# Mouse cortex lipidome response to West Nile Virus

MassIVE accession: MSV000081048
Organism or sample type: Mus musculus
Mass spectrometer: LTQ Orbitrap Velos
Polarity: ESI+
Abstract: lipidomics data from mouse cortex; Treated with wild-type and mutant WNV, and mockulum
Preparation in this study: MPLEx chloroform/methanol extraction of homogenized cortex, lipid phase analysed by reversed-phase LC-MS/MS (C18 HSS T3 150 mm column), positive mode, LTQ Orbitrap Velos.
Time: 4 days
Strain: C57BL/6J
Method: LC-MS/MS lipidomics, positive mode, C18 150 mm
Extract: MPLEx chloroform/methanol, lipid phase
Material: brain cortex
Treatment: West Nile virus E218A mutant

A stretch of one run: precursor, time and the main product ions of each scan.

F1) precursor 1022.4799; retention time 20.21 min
{"moz": [1004.6538, 935.5449, 902.5739, 655.3275, 946.6724, 1003.7129, 963.4701, 992.5796, 990.5709, 819.9390, 962.4954, 784.9971, 675.3113, 964.7806, 986.7401, 599.3154, 919.6970, 347.1881], "h": [1000, 532, 523, 402, 385, 306, 302, 278, 240, 234, 229, 215, 209, 207, 206, 191, 179, 173]}

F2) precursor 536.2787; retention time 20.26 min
{"moz": [435.1589, 434.1566, 184.0729, 299.0611, 379.0964, 378.0945, 281.0505, 149.0446, 415.0351, 344.9753, 377.0908, 359.0277, 433.1546, 167.0555, 322.0322, 323.0323], "h": [1000, 479, 379, 356, 337, 242, 237, 180, 155, 82, 79, 57, 51, 49, 47, 44]}

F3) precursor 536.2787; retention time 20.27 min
{"moz": [435.1507, 434.1583, 519.1385, 518.3151, 480.3091, 491.3032, 503.1503, 479.2241, 184.0383], "h": [1000, 326, 285, 155, 145, 140, 106, 71, 45]}

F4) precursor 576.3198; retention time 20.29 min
{"moz": [119.0853, 263.1271, 133.0645], "h": [1000, 150, 133]}

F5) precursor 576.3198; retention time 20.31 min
{"moz": [531.2972, 558.4355, 557.5588, 397.2493, 235.1532, 435.2484, 559.4109, 273.0980, 540.5067, 411.1474, 390.2344, 534.8048, 307.1917, 341.4105, 433.1574, 447.1360, 336.3284], "h": [1000, 294, 207, 113, 93, 92, 89, 77, 66, 48, 44, 43, 42, 42, 42, 41, 41]}

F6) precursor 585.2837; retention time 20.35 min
{"moz": [567.4528, 568.3290, 477.3171, 576.7573, 539.7924, 521.5222, 522.4832, 486.3424, 525.2166, 566.3658, 394.3893, 444.3715, 500.2084, 335.2130, 511.5167, 520.5250, 518.3647, 333.3227], "h": [1000, 489, 383, 238, 217, 209, 200, 175, 161, 144, 130, 125, 124, 120, 116, 113, 112, 111]}

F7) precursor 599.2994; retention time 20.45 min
{"moz": [543.3444, 475.3919, 581.4105, 501.3953, 458.3736, 569.6033, 313.0849, 383.3824, 553.5763, 314.1888, 527.4396, 539.4496, 555.3205, 288.1794, 449.8198, 262.2757, 367.4124, 456.2168], "h": [1000, 786, 301, 289, 240, 207, 199, 189, 175, 158, 134, 130, 127, 106, 106, 101, 88, 83]}

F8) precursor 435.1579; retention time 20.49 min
{"moz": [379.1529, 322.9130, 418.3780, 417.3946, 378.0844, 324.9750, 320.9767, 171.1889, 154.0808, 375.1812, 245.0536, 247.0218, 211.0783, 377.2650, 281.1882, 405.4357], "h": [1000, 646, 365, 340, 304, 222, 221, 214, 192, 72, 61, 60, 59, 52, 45, 43]}

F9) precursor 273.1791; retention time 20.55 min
{"moz": [147.0275, 255.0732, 217.2474, 214.0574, 189.1350, 95.0083, 161.0996, 191.1659, 245.1548], "h": [1000, 993, 530, 415, 349, 314, 198, 150, 139]}

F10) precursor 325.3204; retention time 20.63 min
{"moz": [280.2166, 307.2389, 253.1872, 249.2017, 247.0801, 235.1744, 297.1841, 267.2504, 289.1348, 268.2621, 137.0445, 217.1116, 265.1937, 223.1039, 294.2003, 193.2152, 255.1551, 125.1620], "h": [1000, 477, 393, 158, 151, 140, 114, 99, 98, 78, 77, 76, 67, 47, 46, 44, 42, 41]}

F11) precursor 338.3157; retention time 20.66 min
{"moz": [320.1849, 321.3742, 293.2361, 170.1185, 265.2492, 240.1029, 278.1753, 282.1414, 195.0919, 242.0771, 296.1019, 207.0865, 237.0602, 156.1701, 193.2248, 303.1208, 191.1515, 267.9309], "h": [1000, 492, 369, 347, 202, 199, 190, 188, 176, 162, 134, 121, 111, 109, 104, 98, 94, 89]}

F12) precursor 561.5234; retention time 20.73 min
{"moz": [281.2474, 282.2865, 280.2556, 365.2709, 364.2855, 543.4137, 265.2869, 264.3128, 246.2570], "h": [1000, 520, 448, 370, 192, 152, 91, 84, 71]}

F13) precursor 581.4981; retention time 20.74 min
{"moz": [184.0728, 314.2760, 320.2429, 185.0770, 440.3472, 422.3333, 313.2729, 302.2305, 280.2582, 217.1073, 529.7451, 301.7431, 478.4116, 218.1122, 337.0407, 141.8839, 280.0410, 257.0013], "h": [1000, 401, 375, 153, 147, 145, 129, 87, 84, 73, 62, 59, 55, 53, 52, 50, 49, 46]}

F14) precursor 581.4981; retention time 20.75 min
{"moz": [563.3696, 525.2280, 440.4684, 184.1129, 564.3999, 314.3240, 365.2954, 455.3747, 521.4932, 526.1817, 493.4331, 302.3303, 301.0419, 451.3779, 185.0543, 549.5123, 469.3293, 313.2980], "h": [1000, 724, 450, 203, 181, 178, 176, 165, 160, 132, 130, 91, 83, 81, 78, 69, 63, 58]}

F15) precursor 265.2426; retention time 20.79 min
{"moz": [247.2039, 162.9931, 245.1627, 150.0821, 190.1742, 109.0945, 136.1641, 127.0692, 177.0574, 135.1262, 169.1261, 123.1110, 142.1099, 197.2049], "h": [1000, 88, 84, 82, 82, 79, 77, 68, 60, 58, 49, 47, 43, 42]}

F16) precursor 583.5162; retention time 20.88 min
{"moz": [442.3410, 565.3658, 443.4684, 341.3812, 441.3073, 473.1786, 566.5134, 432.9898, 465.2260, 486.4503, 431.7293, 375.6777, 219.1763, 142.0194, 467.3790, 266.9791, 523.4274, 485.3698], "h": [1000, 761, 390, 214, 176, 164, 84, 80, 74, 72, 68, 67, 65, 61, 60, 60, 55, 52]}

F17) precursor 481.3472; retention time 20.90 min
{"moz": [421.2871, 463.2823, 395.3298, 341.2110, 425.2597, 409.2195, 296.0895, 210.9010, 225.2683], "h": [1000, 236, 215, 199, 131, 89, 66, 61, 55]}

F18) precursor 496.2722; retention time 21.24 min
{"moz": [184.0728, 104.1068, 478.3281], "h": [1000, 403, 84]}

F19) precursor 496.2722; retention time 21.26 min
{"moz": [478.3728, 184.1105, 479.2305, 437.8015, 477.5170, 450.3865, 440.2764], "h": [1000, 375, 82, 73, 64, 51, 42]}

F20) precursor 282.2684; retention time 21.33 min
{"moz": [265.1743, 247.1877, 264.1808], "h": [1000, 450, 112]}

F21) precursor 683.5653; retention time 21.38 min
{"moz": [596.4062, 665.4914, 625.6307, 585.5627, 624.4688, 389.8808, 342.4092, 542.3881, 526.3652, 655.6375, 568.2340, 640.3394, 597.2452, 482.3042, 622.5227, 294.1305, 627.5287, 535.5969], "h": [1000, 572, 543, 382, 367, 359, 238, 231, 190, 170, 156, 155, 153, 149, 148, 139, 138, 131]}

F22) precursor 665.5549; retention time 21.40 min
{"moz": [647.3109, 184.0148, 524.5298, 607.4225, 551.2690, 580.4637, 648.4114, 622.3107, 439.4310, 629.2952, 392.2721, 525.5172, 567.5494, 277.0137, 633.3573, 302.2842, 296.3305, 585.6829], "h": [1000, 435, 382, 377, 274, 265, 255, 242, 225, 206, 175, 164, 162, 161, 155, 155, 154, 150]}

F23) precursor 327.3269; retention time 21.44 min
{"moz": [309.2426, 250.9565, 282.3311, 291.1787, 299.3509, 174.9681, 283.2127, 255.1854, 257.2679, 195.2079, 271.2341, 253.1459, 268.2877, 310.1591, 259.2589, 219.2440, 273.1632, 128.0815], "h": [1000, 796, 525, 223, 147, 133, 125, 125, 121, 104, 103, 86, 84, 76, 66, 57, 57, 56]}

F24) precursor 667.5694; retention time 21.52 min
{"moz": [667.5634, 649.6220, 526.5568, 624.5027, 508.4560, 631.6154, 609.6064, 591.4829, 465.0872, 595.0695, 559.4279, 482.5893, 623.5422, 487.1302, 200.1156, 168.0263, 278.0301, 472.5677], "h": [1000, 231, 129, 105, 103, 78, 66, 62, 57, 56, 54, 52, 48, 48, 46, 45, 45, 44]}

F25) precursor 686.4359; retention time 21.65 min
{"moz": [184.0195, 668.5572, 420.1826, 503.4814, 545.6528, 430.3841, 431.1543, 429.1693, 589.5139], "h": [1000, 149, 69, 68, 65, 48, 42, 41, 41]}

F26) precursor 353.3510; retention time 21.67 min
{"moz": [353.3472, 335.2858, 281.2812, 336.3719, 317.2727, 263.2256, 213.7981, 269.2717, 243.2188, 287.3553, 273.7674, 295.2010, 223.1012, 309.2802], "h": [1000, 905, 281, 164, 124, 109, 60, 57, 55, 55, 43, 41, 38, 36]}

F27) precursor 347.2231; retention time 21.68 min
{"moz": [331.2008, 265.1540, 207.0759, 206.0726, 264.1507, 209.2087, 171.0987, 170.0959, 330.1971, 208.2054, 296.2323], "h": [1000, 826, 384, 328, 326, 109, 89, 80, 69, 68, 49]}

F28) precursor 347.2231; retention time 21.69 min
{"moz": [331.1692, 332.1967, 265.2294, 208.0965, 266.1721, 207.0225, 206.0568, 264.1000, 170.1535], "h": [1000, 623, 405, 310, 230, 185, 167, 130, 92]}

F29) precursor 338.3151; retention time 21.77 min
{"moz": [321.3038, 320.2911, 303.3132, 226.0538, 296.1913, 211.9121, 285.2691, 275.7135, 256.1170, 239.9775, 293.1099, 177.1986, 254.1613, 124.1027, 263.2084, 264.0728, 269.9623, 252.0157], "h": [1000, 655, 380, 353, 332, 245, 154, 143, 136, 106, 106, 99, 96, 91, 82, 79, 74, 73]}

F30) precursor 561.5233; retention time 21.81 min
{"moz": [543.3501, 281.2528, 280.2020, 544.2827, 282.2360, 341.2977, 264.2438, 518.1856, 421.2497, 476.1325, 459.1797, 444.1304, 339.0381, 515.3818, 529.6547, 429.2922, 265.1763, 267.2826], "h": [1000, 761, 548, 544, 489, 267, 216, 182, 166, 164, 147, 117, 117, 116, 112, 96, 95, 93]}

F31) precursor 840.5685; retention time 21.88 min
{"moz": [655.5809, 822.5809, 781.5134, 699.4067, 823.5265, 808.6040, 753.5811, 797.5558, 207.9177, 717.6558, 574.1226, 779.4851], "h": [1000, 536, 227, 127, 104, 81, 80, 67, 64, 64, 54, 53]}

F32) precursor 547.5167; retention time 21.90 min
{"moz": [488.3246, 529.4136, 280.2581, 487.3336, 530.4464, 502.1201, 489.3918, 268.2923, 340.3150, 443.3195, 484.3867, 341.3375], "h": [1000, 341, 264, 232, 214, 90, 81, 78, 67, 66, 46, 43]}

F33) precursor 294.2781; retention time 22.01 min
{"moz": [277.1617, 245.2434, 276.1350, 263.1924, 170.1147, 259.1928, 142.1815, 156.0648, 184.1514, 198.2060, 210.1306, 212.2188, 238.1420, 224.1734, 128.0723, 168.1247, 196.1566, 221.1245], "h": [1000, 769, 727, 686, 337, 278, 237, 235, 229, 214, 167, 135, 127, 126, 118, 106, 105, 104]}

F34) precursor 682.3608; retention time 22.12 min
{"moz": [581.2416, 637.3044, 582.2461, 638.3085, 525.1799, 526.1833, 393.0855], "h": [1000, 468, 431, 237, 212, 73, 51]}

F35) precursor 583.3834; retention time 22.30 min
{"moz": [527.1856, 338.0266, 395.0912, 394.0888, 339.0278, 337.0233, 471.1230, 526.1827, 393.0854, 470.1199, 147.1167, 148.1200, 239.0465, 240.0498], "h": [1000, 459, 459, 424, 383, 340, 303, 290, 199, 153, 152, 99, 87, 63]}

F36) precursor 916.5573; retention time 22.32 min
{"moz": [581.2411, 637.3046, 525.1740, 184.0733, 393.0849], "h": [1000, 347, 269, 97, 57]}

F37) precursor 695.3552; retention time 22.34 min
{"moz": [678.4949, 440.3815, 555.3873, 511.3778, 654.2375, 392.3904, 639.9937, 598.5139, 337.3188, 190.1180, 430.1411, 451.3143], "h": [1000, 755, 533, 305, 166, 153, 123, 99, 94, 71, 64, 57]}

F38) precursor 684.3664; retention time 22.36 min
{"moz": [583.2476, 639.3105, 582.2449, 527.1877, 526.1862, 638.3024], "h": [1000, 691, 411, 108, 93, 44]}

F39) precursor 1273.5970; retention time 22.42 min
{"moz": [637.3269, 581.2688, 525.2946], "h": [1000, 259, 122]}

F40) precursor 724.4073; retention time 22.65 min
{"moz": [706.4973, 707.6702, 626.5950, 681.5233, 715.7695, 583.5036, 621.9749, 643.0524, 457.1205, 458.1390, 680.5511, 716.6902, 604.6505, 456.2312, 676.8615, 194.1145, 342.4015, 682.5422], "h": [1000, 613, 521, 419, 350, 318, 218, 186, 168, 167, 139, 128, 128, 120, 114, 105, 103, 100]}

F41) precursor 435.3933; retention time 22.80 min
{"moz": [171.1120, 418.3864, 154.0864, 417.4069], "h": [1000, 777, 431, 60]}

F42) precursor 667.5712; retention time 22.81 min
{"moz": [650.2280, 556.6342, 349.1949, 311.2711, 410.2177, 609.5709, 543.2073, 547.5521, 625.4612, 527.5952, 217.9946, 526.5320, 237.1714, 569.5505, 293.0931, 640.4631, 495.2121, 327.1479], "h": [1000, 469, 435, 380, 351, 331, 309, 293, 283, 277, 252, 251, 242, 224, 220, 206, 201, 200]}

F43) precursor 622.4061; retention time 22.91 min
{"moz": [183.9699, 339.9746, 566.4244, 579.3719, 343.0786, 532.1898, 567.4458, 343.7008, 341.4010, 237.2734, 354.0930, 218.9984, 246.9562, 605.4756, 520.1842, 265.3336, 522.7126, 215.0503], "h": [1000, 329, 283, 228, 198, 172, 168, 163, 160, 147, 124, 119, 87, 83, 75, 67, 59, 47]}

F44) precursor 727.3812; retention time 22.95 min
{"moz": [669.3306, 613.2671, 184.0728, 369.1811, 557.2100, 214.0753, 389.8977, 235.8460, 291.9892, 117.0689, 168.9342], "h": [1000, 770, 382, 290, 182, 61, 56, 54, 52, 51, 44]}

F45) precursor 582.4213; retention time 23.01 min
{"moz": [337.0233, 526.1830, 394.0889, 338.0267, 393.0854, 470.1204, 147.1166, 239.0465, 469.1167, 525.1797, 148.1199, 240.0499, 414.0570, 163.0152, 227.0460, 296.1127], "h": [1000, 977, 601, 578, 562, 473, 232, 208, 182, 156, 138, 120, 48, 42, 41, 40]}

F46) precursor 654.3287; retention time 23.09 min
{"moz": [598.4026, 298.3651, 526.4271, 371.3517, 572.5150, 530.3730, 636.5669, 211.0992, 579.7651, 556.6217, 314.2834, 194.0958, 390.1065, 149.9117, 388.1036, 466.4459, 416.2624, 617.8340], "h": [1000, 662, 556, 514, 470, 447, 443, 359, 352, 347, 338, 331, 322, 308, 307, 289, 252, 219]}

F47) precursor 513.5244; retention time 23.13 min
{"moz": [257.2145, 256.1937, 258.2111], "h": [1000, 617, 531]}

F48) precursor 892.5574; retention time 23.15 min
{"moz": [581.2410, 184.0728, 637.3016, 256.2628, 525.1782, 709.4632, 257.2674, 636.2943, 833.4549, 751.4592], "h": [1000, 618, 379, 293, 277, 256, 89, 89, 56, 43]}

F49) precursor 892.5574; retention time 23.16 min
{"moz": [833.4575, 874.5981, 637.3678, 769.5249, 849.4989, 751.5321, 857.4087, 624.2450, 877.4146, 860.5227, 184.1772, 834.1550, 754.8927, 636.2850, 846.4424, 794.4651, 842.4294, 856.4623], "h": [1000, 646, 583, 347, 245, 198, 76, 72, 69, 61, 57, 53, 53, 51, 48, 48, 48, 46]}

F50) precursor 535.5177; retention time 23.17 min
{"moz": [535.5148, 407.4377, 517.3668, 256.1443, 526.5550, 391.4365, 421.2385, 461.4443, 516.6843, 165.1343, 507.3824, 508.7060, 443.4608, 278.7068, 490.5264, 326.1479, 477.3167, 138.0761], "h": [1000, 328, 200, 115, 69, 62, 51, 45, 44, 39, 39, 38, 36, 35, 28, 27, 26, 26]}

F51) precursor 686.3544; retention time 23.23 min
{"moz": [668.5347, 669.6292, 183.9664, 545.5222, 346.2910, 625.3151, 432.1617, 342.2818, 643.5384, 465.2570, 408.2388, 641.6907, 571.6268, 407.3250, 628.7465, 502.1986, 301.3139, 395.4354], "h": [1000, 918, 714, 461, 361, 340, 269, 213, 179, 178, 158, 156, 153, 153, 150, 147, 142, 141]}

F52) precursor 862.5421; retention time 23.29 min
{"moz": [844.5981, 718.5504, 726.4949, 732.6537, 775.5582, 688.3632, 803.6223, 695.6583, 739.6290, 677.6571, 496.5033, 808.5334, 184.0405, 845.4086, 689.3951, 812.6587, 764.7122, 826.6818], "h": [1000, 670, 512, 409, 354, 321, 290, 128, 120, 115, 100, 100, 98, 94, 94, 83, 81, 73]}

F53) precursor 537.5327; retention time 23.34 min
{"moz": [256.2625, 299.0608, 149.0441, 300.0614, 282.2786, 281.0492, 416.0365, 282.0532, 345.9769, 360.0266, 184.0714, 448.0652, 247.2440, 150.0451, 368.0783, 256.2965, 116.0423, 231.2386], "h": [1000, 252, 250, 237, 206, 172, 121, 116, 85, 81, 69, 56, 55, 51, 50, 48, 47, 45]}

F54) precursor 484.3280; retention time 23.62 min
{"moz": [343.3105, 341.3043, 342.3084, 184.0731], "h": [1000, 325, 202, 100]}

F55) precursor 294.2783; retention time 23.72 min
{"moz": [277.1901, 265.2097, 259.2221, 196.2062, 276.2889, 263.2752, 210.2493, 245.2814, 212.1965, 156.1591, 184.2192, 179.2004, 135.1422, 163.2132, 168.1569, 154.1028, 170.1216, 133.0475], "h": [1000, 810, 509, 282, 250, 245, 185, 152, 134, 118, 115, 107, 105, 89, 82, 79, 76, 74]}

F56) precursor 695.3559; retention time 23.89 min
{"moz": [677.4506, 341.3425, 595.6347, 357.2033, 649.6153, 597.6851, 228.2543, 585.6530, 676.3517, 281.2397, 487.2942, 572.2673, 438.3568, 321.2788, 635.4655, 618.7331, 650.6920, 553.5202], "h": [1000, 695, 515, 505, 426, 416, 327, 297, 293, 290, 276, 267, 264, 245, 241, 234, 226, 221]}

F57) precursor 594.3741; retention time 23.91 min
{"moz": [341.2753, 453.3592, 576.5132, 482.3488, 464.2959], "h": [1000, 524, 146, 80, 62]}

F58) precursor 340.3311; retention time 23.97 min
{"moz": [285.2215, 267.2914, 97.1197, 123.1546, 109.0876, 265.1359, 127.1529, 247.2139, 249.1543, 247.9989, 137.1599, 321.9944, 125.0731, 298.7525, 283.1561, 71.0202, 286.1060, 304.2533], "h": [1000, 761, 472, 443, 423, 233, 134, 132, 130, 99, 93, 88, 79, 75, 73, 59, 48, 40]}

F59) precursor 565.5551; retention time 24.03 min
{"moz": [283.2635, 282.2540, 284.2575], "h": [1000, 523, 522]}

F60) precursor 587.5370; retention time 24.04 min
{"moz": [396.2726, 569.4637, 342.3098, 341.3736, 395.3604, 320.1847, 489.2793, 447.3469, 570.5024, 384.3145, 321.2425, 542.3652, 487.0957, 545.2749, 527.2490, 555.4811, 529.4341, 455.3356], "h": [1000, 892, 866, 865, 502, 382, 375, 314, 304, 242, 230, 175, 157, 139, 131, 120, 105, 102]}

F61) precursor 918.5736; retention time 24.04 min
{"moz": [581.2410, 637.3033, 525.1791, 184.0728, 393.0846, 341.3037, 735.4777], "h": [1000, 287, 257, 230, 69, 57, 42]}

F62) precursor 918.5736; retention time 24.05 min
{"moz": [637.4087, 900.6484, 859.5421, 899.9297, 735.5795, 831.5507, 882.6570, 777.4219, 634.3235, 658.3223, 901.5039, 862.4177, 886.5962, 875.6965, 657.3887, 733.3906, 868.4351, 884.7385], "h": [1000, 986, 921, 299, 267, 255, 252, 236, 178, 169, 168, 166, 152, 147, 135, 133, 130, 111]}

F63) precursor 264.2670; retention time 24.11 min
{"moz": [247.1299, 149.0885, 124.9666, 83.0951], "h": [1000, 230, 75, 45]}

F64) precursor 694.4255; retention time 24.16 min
{"moz": [677.5346, 652.4818, 638.3658, 572.5842, 390.4823, 651.2777, 549.9680, 613.5450, 428.2223, 634.4909, 427.3666, 672.3685, 471.3102, 654.3011, 489.3595, 341.4083, 596.7789, 582.2202], "h": [1000, 634, 371, 166, 166, 154, 137, 134, 133, 130, 128, 123, 119, 116, 115, 115, 111, 111]}

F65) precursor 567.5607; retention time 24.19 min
{"moz": [494.3413, 426.3779, 549.4078, 550.2323, 341.3228, 507.4221, 184.1787, 283.1250, 183.1034, 300.0916, 427.0910, 487.5162, 121.0899, 495.0375, 268.2367, 466.4100, 425.4536, 409.3503], "h": [1000, 858, 798, 631, 564, 434, 393, 272, 249, 223, 220, 213, 205, 197, 188, 177, 172, 114]}

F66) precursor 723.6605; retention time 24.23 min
{"moz": [184.0729, 301.2520, 185.0760, 341.3040, 694.3481, 563.5378, 381.2342, 503.6945, 177.0040, 481.7878, 307.3085], "h": [1000, 158, 147, 133, 74, 68, 67, 63, 62, 56, 56]}

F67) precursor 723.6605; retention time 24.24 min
{"moz": [582.5123, 706.5066, 680.4852, 705.4326, 681.4469, 583.6115, 626.6512, 667.2733, 627.3977, 341.2293, 601.6428, 565.5739, 692.4526, 707.3595, 625.5640, 599.6414, 517.3396, 484.2186], "h": [1000, 811, 301, 300, 208, 186, 170, 168, 143, 129, 126, 114, 110, 106, 90, 89, 85, 77]}

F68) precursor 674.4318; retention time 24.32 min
{"moz": [656.5618, 184.0777, 533.3607, 615.2872, 576.5438, 409.1327, 524.4517, 551.4601, 657.4949, 408.2819, 406.3149, 526.4319, 642.7029, 629.5208, 330.3171, 587.6649, 632.4895, 583.4427], "h": [1000, 620, 526, 502, 251, 241, 236, 229, 215, 176, 171, 168, 165, 165, 139, 138, 137, 132]}

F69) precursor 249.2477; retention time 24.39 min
{"moz": [165.1662, 178.2310, 164.1501, 151.1758, 150.1728, 123.1033, 137.1171, 207.1182, 178.9055, 136.0777, 205.2411, 135.0610, 82.0735, 139.1387, 152.0927, 69.0791], "h": [1000, 661, 596, 578, 305, 295, 200, 199, 187, 183, 177, 134, 103, 82, 52, 52]}

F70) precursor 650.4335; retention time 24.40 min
{"moz": [524.4697, 527.4236, 184.0929, 551.3349, 633.4071, 510.5457, 553.5796, 632.6039, 369.3152, 581.2637, 384.1926, 275.2297, 607.3584, 594.4910, 552.5840, 295.3258, 211.1009, 185.0575], "h": [1000, 724, 639, 457, 440, 423, 410, 379, 370, 350, 323, 323, 323, 284, 240, 233, 216, 208]}

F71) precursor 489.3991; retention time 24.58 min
{"moz": [471.4223, 457.3792], "h": [1000, 779]}

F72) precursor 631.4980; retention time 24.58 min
{"moz": [631.5002, 250.1409, 206.1146, 220.1302, 318.2393, 334.2346, 208.1304, 194.1144, 320.2554, 236.1253, 490.3640, 234.1459, 350.2300], "h": [1000, 505, 326, 278, 169, 161, 111, 86, 57, 36, 31, 30, 23]}

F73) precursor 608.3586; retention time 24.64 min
{"moz": [467.4539, 552.2518, 341.2575, 590.5163, 455.4329, 488.1731, 548.5941, 392.3701, 580.7120, 211.1299, 551.3788, 458.8196, 268.1932, 224.0007, 188.0960], "h": [1000, 535, 531, 469, 328, 236, 210, 191, 165, 138, 135, 130, 94, 85, 83]}

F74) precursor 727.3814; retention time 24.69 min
{"moz": [184.0382, 628.5498, 708.5547, 629.5357, 710.4580, 478.2740, 460.1509], "h": [1000, 184, 177, 81, 79, 50, 48]}
